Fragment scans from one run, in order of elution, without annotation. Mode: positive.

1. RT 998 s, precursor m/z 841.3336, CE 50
434.0087 100.0

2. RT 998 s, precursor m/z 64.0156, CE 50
40.6311 100.0

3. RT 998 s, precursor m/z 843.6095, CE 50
843.7296 100.0; 2507.1946 62.5

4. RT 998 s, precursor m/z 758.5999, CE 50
110.0714 100.0; 86.0969 58.8; 84.0810 54.8; 425.9411 44.8
130.1178 44.2; 240.7308 41.4

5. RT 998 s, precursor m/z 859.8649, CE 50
2235.6323 100.0; 2859.8606 93.9; 897.3349 74.5

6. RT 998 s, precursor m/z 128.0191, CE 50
82.0648 100.0; 55.0542 48.8

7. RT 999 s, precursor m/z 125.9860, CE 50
108.0445 100.0; 81.0329 78.7; 80.0493 55.7

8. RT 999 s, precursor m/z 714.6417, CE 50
431.6165 100.0; 579.5876 81.7; 429.0811 77.0; 592.3994 77.0
421.0349 75.1; 400.4435 74.0; 587.5295 73.4; 454.1107 73.3
557.9074 72.6; 401.7154 72.3

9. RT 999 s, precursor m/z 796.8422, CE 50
753.9187 100.0; 586.0692 96.4; 516.6312 95.8; 765.9672 93.2
697.6732 87.3; 687.4795 86.3; 594.9836 82.9; 783.8840 81.6
626.7387 80.4; 626.3771 80.3

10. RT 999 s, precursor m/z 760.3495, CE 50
110.0716 100.0; 84.0805 85.6; 86.0963 57.1; 120.0814 48.3
307.9686 39.0; 262.7841 35.9; 129.1024 35.9; 378.3638 34.5

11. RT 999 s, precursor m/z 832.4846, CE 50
110.0713 100.0; 120.0808 48.6; 344.0632 37.5; 614.3112 36.5
260.8513 32.9

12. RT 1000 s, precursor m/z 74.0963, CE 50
74.0964 100.0; 46.0651 9.8

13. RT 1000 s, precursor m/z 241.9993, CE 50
218.9820 100.0; 100.2969 93.9; 178.2807 87.6; 178.4814 85.4
103.4109 85.2; 52.7065 83.4; 96.7458 83.0; 136.6422 78.5
112.2521 78.0; 56.4962 75.4

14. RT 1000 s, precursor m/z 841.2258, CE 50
467.9158 100.0

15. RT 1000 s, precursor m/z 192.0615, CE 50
73.0023 100.0; 75.2252 93.8; 57.3180 87.7; 89.9964 80.6
51.9263 76.2

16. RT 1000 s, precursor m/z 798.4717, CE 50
84.0806 100.0; 110.0717 97.4; 129.1031 59.5; 86.0965 51.5
120.0808 30.6; 262.1673 30.2; 100.0096 28.3

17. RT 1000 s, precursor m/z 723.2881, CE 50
110.0720 100.0; 84.0802 69.4; 354.8389 67.3; 111.0052 63.4

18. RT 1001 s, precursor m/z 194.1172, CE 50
135.0440 100.0; 194.1178 45.9; 58.0653 26.1; 107.0493 22.2
107.9922 8.7

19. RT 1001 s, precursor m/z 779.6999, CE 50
946.1169 100.0; 1200.5494 99.7; 1662.0630 93.1

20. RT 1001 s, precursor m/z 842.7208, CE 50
110.0714 100.0; 120.0813 40.4; 129.1022 26.5; 777.4459 16.7

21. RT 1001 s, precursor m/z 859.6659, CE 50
446.2669 100.0

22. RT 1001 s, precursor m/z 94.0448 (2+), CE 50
71.0291 100.0; 82.5370 49.6; 62.0236 37.2; 73.5319 19.5
94.0452 19.0; 59.5212 8.3; 80.0345 5.4; 139.4939 5.1
83.7161 5.0; 82.0139 5.0

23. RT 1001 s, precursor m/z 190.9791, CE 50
105.9633 100.0; 113.8740 42.2; 50.7041 39.2; 68.5180 38.2
45.7059 34.5; 146.4141 33.2; 43.7230 28.9

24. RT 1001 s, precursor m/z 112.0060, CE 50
52.0806 100.0; 71.0748 98.3

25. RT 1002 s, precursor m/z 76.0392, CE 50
76.0396 100.0; 60.7007 46.5; 41.6708 45.4

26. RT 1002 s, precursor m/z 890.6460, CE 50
110.0712 100.0; 129.1023 37.8; 120.0813 22.7; 93.0452 14.7

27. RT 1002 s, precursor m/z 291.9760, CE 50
54.7849 100.0; 244.3665 92.4; 261.4031 84.6

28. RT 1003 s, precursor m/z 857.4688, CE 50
587.6658 100.0; 585.4305 98.6; 610.3446 92.5

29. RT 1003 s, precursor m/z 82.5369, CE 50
42.0338 100.0; 69.3868 12.4; 53.3355 11.0

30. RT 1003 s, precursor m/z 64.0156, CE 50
58.2526 100.0; 43.3177 90.7

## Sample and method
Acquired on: Thermo Orbitrap Exploris 240
Run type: pooled QC
Sample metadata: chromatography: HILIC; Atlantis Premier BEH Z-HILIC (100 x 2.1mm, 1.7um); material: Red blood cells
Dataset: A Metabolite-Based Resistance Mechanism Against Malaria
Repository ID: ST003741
